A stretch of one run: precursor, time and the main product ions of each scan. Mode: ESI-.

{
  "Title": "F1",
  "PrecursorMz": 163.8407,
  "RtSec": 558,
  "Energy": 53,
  "x": [66.0099, 91.9891, 134.9735, 163.8407],
  "int": [62, 52, 32, 100]
}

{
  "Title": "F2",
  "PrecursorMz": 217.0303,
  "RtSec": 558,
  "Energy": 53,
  "x": [61.9883, 91.9917, 124.8925, 134.9412, 141.9659, 152.8925, 188.8956],
  "int": [99, 12, 100, 7, 6, 5, 18]
}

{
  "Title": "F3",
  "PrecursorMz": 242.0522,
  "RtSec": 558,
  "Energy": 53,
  "x": [61.9883, 91.9887, 91.9938, 103.9214, 113.9444],
  "int": [100, 9, 7, 57, 6]
}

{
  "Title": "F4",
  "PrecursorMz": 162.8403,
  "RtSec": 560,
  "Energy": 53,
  "x": [61.9884, 102.9144, 162.8405],
  "int": [2, 1, 100]
}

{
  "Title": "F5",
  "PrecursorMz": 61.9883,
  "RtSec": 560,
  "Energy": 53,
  "x": [61.9884],
  "int": [100]
}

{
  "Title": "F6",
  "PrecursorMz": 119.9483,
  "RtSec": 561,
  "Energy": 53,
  "x": [61.9884],
  "int": [100]
}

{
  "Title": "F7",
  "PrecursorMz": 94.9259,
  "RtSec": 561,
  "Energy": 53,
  "x": [52.0219, 69.0028, 76.9705, 91.9940, 94.9258],
  "int": [50, 48, 47, 49, 100]
}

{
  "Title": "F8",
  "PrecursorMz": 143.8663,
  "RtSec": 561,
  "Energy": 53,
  "x": [57.7856, 58.7637, 67.2665, 73.4590, 73.6057, 81.5732, 105.6146],
  "int": [80, 74, 89, 88, 100, 93, 86]
}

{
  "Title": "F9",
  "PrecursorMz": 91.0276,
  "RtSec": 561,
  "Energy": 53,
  "x": [56.8929, 66.3050, 68.5136, 73.4666],
  "int": [83, 98, 100, 98]
}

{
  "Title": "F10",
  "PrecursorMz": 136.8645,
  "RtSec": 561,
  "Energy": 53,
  "x": [58.9741, 60.3939, 62.6356, 71.1278, 71.2172, 81.7636, 104.7613, 119.1206, 136.8643],
  "int": [14, 16, 15, 14, 16, 17, 16, 19, 100]
}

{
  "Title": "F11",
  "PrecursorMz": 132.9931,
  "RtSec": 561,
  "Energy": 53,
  "x": [68.9959, 71.0143, 101.0590, 115.0057],
  "int": [100, 55, 18, 43]
}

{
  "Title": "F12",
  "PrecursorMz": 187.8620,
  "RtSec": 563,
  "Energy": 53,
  "x": [61.9883, 141.8694, 159.8800, 187.8618],
  "int": [100, 71, 48, 8]
}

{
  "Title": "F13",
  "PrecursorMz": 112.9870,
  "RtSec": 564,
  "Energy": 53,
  "x": [68.9959, 112.9870],
  "int": [100, 5]
}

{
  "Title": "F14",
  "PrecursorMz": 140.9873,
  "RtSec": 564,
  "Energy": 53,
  "x": [55.8048, 64.5030, 76.8898, 92.5064, 94.8969, 105.0118, 109.5496, 124.3839, 133.4160],
  "int": [76, 88, 80, 83, 81, 100, 73, 75, 81]
}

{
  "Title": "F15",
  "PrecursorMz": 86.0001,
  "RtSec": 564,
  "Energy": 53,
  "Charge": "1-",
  "x": [57.6821, 58.1451, 80.7741, 81.0591, 86.0004],
  "int": [12, 14, 12, 15, 100]
}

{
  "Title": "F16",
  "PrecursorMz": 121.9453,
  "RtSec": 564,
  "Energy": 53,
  "x": [55.0404, 61.9883, 70.7950, 72.9957, 93.4646, 108.5511],
  "int": [4, 100, 5, 5, 5, 5]
}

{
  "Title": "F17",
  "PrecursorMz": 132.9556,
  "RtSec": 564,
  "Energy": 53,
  "x": [56.9600, 60.0801, 68.9958, 71.0142, 112.9877, 115.0051, 119.0332],
  "int": [12, 12, 100, 30, 17, 22, 14]
}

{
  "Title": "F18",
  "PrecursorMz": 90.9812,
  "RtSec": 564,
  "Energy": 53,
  "x": [59.5400, 79.7657, 88.7404],
  "int": [80, 93, 100]
}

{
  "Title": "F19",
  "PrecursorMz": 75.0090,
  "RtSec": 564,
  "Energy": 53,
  "x": [72.9931, 75.0091],
  "int": [19, 100]
}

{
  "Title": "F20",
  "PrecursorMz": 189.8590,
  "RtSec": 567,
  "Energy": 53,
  "x": [61.9884, 143.8665, 161.8771, 189.8592],
  "int": [100, 64, 44, 6]
}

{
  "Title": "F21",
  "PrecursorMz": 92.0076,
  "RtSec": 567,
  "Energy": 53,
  "x": [55.0761, 57.9082, 60.7987, 65.5056, 67.2160, 73.3062, 78.1989],
  "int": [85, 90, 87, 93, 96, 92, 100]
}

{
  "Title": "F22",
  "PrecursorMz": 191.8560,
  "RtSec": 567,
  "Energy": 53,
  "x": [61.9883, 145.8637, 163.8741, 191.8557],
  "int": [100, 54, 40, 6]
}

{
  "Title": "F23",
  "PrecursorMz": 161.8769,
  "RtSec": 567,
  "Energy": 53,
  "x": [122.0345, 143.8667, 159.9705, 161.8779],
  "int": [15, 100, 19, 73]
}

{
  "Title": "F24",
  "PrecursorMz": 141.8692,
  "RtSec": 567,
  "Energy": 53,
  "x": [59.3739, 63.4521, 63.4802, 65.8972, 67.5757, 76.8594, 78.5353, 98.7366, 141.8689],
  "int": [68, 74, 62, 71, 62, 80, 71, 71, 100]
}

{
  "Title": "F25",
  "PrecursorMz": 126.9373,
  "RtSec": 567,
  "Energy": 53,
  "x": [62.9206, 82.9465, 91.9922, 96.0063, 106.1447],
  "int": [9, 100, 16, 11, 11]
}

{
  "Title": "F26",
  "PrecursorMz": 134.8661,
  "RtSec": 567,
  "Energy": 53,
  "x": [65.0148, 66.0101, 91.9892, 92.0263, 121.1257, 134.8669],
  "int": [11, 7, 8, 34, 8, 100]
}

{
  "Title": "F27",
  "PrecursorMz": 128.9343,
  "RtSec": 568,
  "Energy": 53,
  "x": [63.4954, 84.9437, 90.4757, 92.2422, 92.2810, 98.2082, 104.0201],
  "int": [25, 100, 30, 32, 30, 31, 30]
}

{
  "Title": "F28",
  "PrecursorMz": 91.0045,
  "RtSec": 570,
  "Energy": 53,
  "x": [50.7899, 66.3259],
  "int": [97, 100]
}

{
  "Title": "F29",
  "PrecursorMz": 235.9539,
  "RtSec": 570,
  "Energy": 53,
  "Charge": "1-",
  "x": [61.9883],
  "int": [100]
}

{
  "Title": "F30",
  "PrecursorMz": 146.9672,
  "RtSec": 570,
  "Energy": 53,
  "x": [61.9884],
  "int": [100]
}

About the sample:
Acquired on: Thermo Q Exactive Orbitrap
Study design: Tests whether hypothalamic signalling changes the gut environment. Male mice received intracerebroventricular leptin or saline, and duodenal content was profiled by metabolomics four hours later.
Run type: blank
Study: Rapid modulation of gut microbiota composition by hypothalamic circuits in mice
